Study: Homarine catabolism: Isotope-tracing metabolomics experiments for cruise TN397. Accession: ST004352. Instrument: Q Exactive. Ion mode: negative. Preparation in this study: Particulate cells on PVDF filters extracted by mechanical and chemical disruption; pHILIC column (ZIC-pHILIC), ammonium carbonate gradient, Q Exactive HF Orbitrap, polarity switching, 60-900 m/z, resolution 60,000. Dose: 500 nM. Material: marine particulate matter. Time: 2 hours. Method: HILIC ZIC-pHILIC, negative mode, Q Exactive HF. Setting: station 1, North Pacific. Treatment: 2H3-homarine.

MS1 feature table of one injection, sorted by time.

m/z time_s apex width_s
115.014 67 4.5e4 5
135.030 68 1.3e5 14
204.089 68 1.1e5 12
228.089 68 9.6e4 5
176.057 68 7.7e4 10
187.073 68 7.2e4 13
211.073 68 7.1e4 21
243.100 68 6.1e4 7
176.094 68 5.4e4 6
170.047 68 5.4e4 9
185.046 68 4.9e4 6
151.039 68 4.9e4 19
154.061 69 9.1e4 5
159.030 69 6.2e4 19
115.005 69 5.9e4 33
96.019 69 4.3e4 16
479.070 70 6.9e4 7
114.935 70 6.1e4 10
230.105 71 6.6e4 10
238.128 72 4.6e4 14
429.073 73 1.0e5 7
213.074 73 8.2e4 6
415.058 73 5.6e4 5
170.996 73 5.3e4 23
265.148 74 6.7e4 10
201.069 74 6.4e4 6
426.968 74 5.6e4 10
443.089 74 4.5e4 6
401.028 74 4.4e4 10
298.943 75 3.7e5 6
61.115 75 2.5e5 83
214.081 75 1.2e5 7
61.027 75 9.1e4 21
211.912 75 4.2e4 12
61.017 76 5.4e5 10
61.002 76 4.0e5 6
351.045 76 3.8e5 8
365.061 76 1.9e5 9
349.202 77 2.5e5 11
227.202 77 1.0e5 17
445.211 77 6.5e4 10
115.014 77 4.5e4 8
301.048 78 4.1e5 6
315.064 78 2.7e5 8
379.077 78 9.5e4 12
191.057 78 5.4e4 5
323.187 78 4.6e4 5
287.033 79 1.9e5 5
251.051 79 1.0e5 5
96.044 79 6.3e4 20
200.057 79 5.0e4 5
124.059 79 4.9e4 15
93.020 79 4.1e4 9
239.129 80 1.0e5 6
241.145 80 7.6e4 8
221.154 80 7.5e4 20
331.059 80 6.3e4 6
401.233 80 5.9e4 10
237.035 81 5.3e5 5
199.170 81 5.0e5 9
309.171 81 2.3e5 8
184.062 81 1.4e5 9
387.170 81 1.4e5 7
213.089 81 1.1e5 5
225.089 81 1.0e5 10
121.059 81 1.0e5 7
196.063 81 9.7e4 26
211.074 81 8.4e4 12
117.020 81 8.1e4 8
237.089 81 7.1e4 5
193.073 81 6.4e4 9
331.155 81 5.9e4 13
137.071 81 5.9e4 5
112.039 81 5.7e4 10
158.035 81 5.6e4 6
227.105 81 5.5e4 8
197.154 81 5.3e4 4
154.061 81 4.7e4 6
215.010 81 4.5e4 10
105.982 81 4.1e4 9
185.154 82 1.4e5 7
179.057 82 7.3e4 10
117.045 82 6.0e4 10
321.171 82 5.8e4 8
269.213 82 5.6e4 10
417.228 82 4.8e4 16
171.009 83 1.5e5 5
335.187 83 9.5e4 13
61.004 83 7.8e4 27
317.176 83 5.4e4 10
363.182 83 5.0e4 14
281.249 83 4.6e4 11
179.071 84 2.7e5 6
203.013 84 1.4e5 5
329.128 84 1.4e5 6
401.088 84 1.0e5 9
313.181 84 8.2e4 13
349.166 84 7.8e4 16
333.171 84 7.4e4 14
207.066 84 7.4e4 4
315.197 84 6.3e4 6
157.011 84 5.4e4 14
329.139 84 5.4e4 6
139.017 85 1.2e5 7
119.010 85 8.6e4 6
333.207 85 7.5e4 11
253.145 85 5.9e4 7
91.039 85 5.2e4 26
118.992 85 2.7e5 6
319.156 85 4.4e4 12
115.005 85 4.3e4 4
365.197 86 5.9e4 7
173.118 87 2.4e5 6
225.113 87 1.2e5 6
187.133 87 7.2e4 6
117.020 87 4.4e4 6
173.005 88 2.4e5 7
331.192 88 7.9e4 19
238.127 88 4.5e4 10
313.145 89 7.4e4 14
199.134 89 6.6e4 7
158.035 89 5.6e4 9
123.030 89 5.1e4 5
417.177 89 4.5e4 7
177.092 90 3.9e5 6
199.097 90 1.9e5 6
129.015 90 1.1e5 7
117.019 90 7.1e4 7
221.082 90 6.1e4 8
61.036 91 1.1e5 21
225.007 91 9.4e4 8
347.187 91 9.3e4 19
271.086 93 8.9e4 6
128.034 93 6.8e4 13
191.057 93 5.8e4 11
178.073 93 5.7e4 8
319.140 94 5.2e5 8
173.022 94 2.8e5 5
159.102 94 1.1e5 8
214.080 94 1.1e5 22
114.935 94 8.0e4 25
200.057 94 4.5e4 7
179.034 95 2.1e5 7
61.004 95 1.2e5 26
419.208 95 1.2e5 8
336.328 95 8.3e4 51
329.176 95 8.1e4 20
375.167 95 7.7e4 6
185.118 95 6.3e4 14
435.188 96 7.1e4 7
163.076 96 6.7e4 18
115.003 96 4.6e4 7
141.091 96 4.6e4 4
178.061 96 4.3e4 7
185.082 97 2.7e5 7
214.968 98 3.4e5 6
159.007 98 2.2e5 8
291.161 98 1.7e5 8
216.965 98 1.4e5 6
165.019 98 1.1e5 10
117.928 98 4.2e4 14
151.039 99 1.1e5 8
93.028 99 9.9e4 50
153.091 99 6.2e4 11
129.091 99 5.0e5 6
242.176 99 2.1e5 8
157.010 99 1.8e5 5
421.172 99 1.1e5 10
209.082 99 7.1e4 9
241.108 99 6.7e4 11
61.006 99 5.6e4 5
158.911 101 5.0e5 7
160.911 101 4.6e5 5
171.102 101 2.1e5 15
134.059 101 1.4e5 12
145.086 101 1.2e5 6
117.019 101 9.6e4 6
185.046 101 4.8e4 13
61.028 102 8.2e4 12
329.124 102 7.7e4 14
207.012 103 4.6e5 6
61.036 103 1.3e5 15
61.027 103 1.1e5 33
147.056 103 7.5e4 38
289.145 103 6.8e4 8
123.038 103 6.7e4 12
223.097 103 4.8e4 16
151.070 103 4.7e4 5
112.984 104 1.6e5 5
349.202 104 1.5e5 17
284.268 104 1.1e5 19
225.077 104 9.8e4 9
287.114 104 7.0e4 8
107.060 104 6.8e4 12
183.102 104 6.6e4 25
99.055 105 9.1e4 42
196.063 105 7.8e4 20
152.034 105 5.7e4 7
108.019 106 5.4e5 16
69.008 106 4.9e5 7
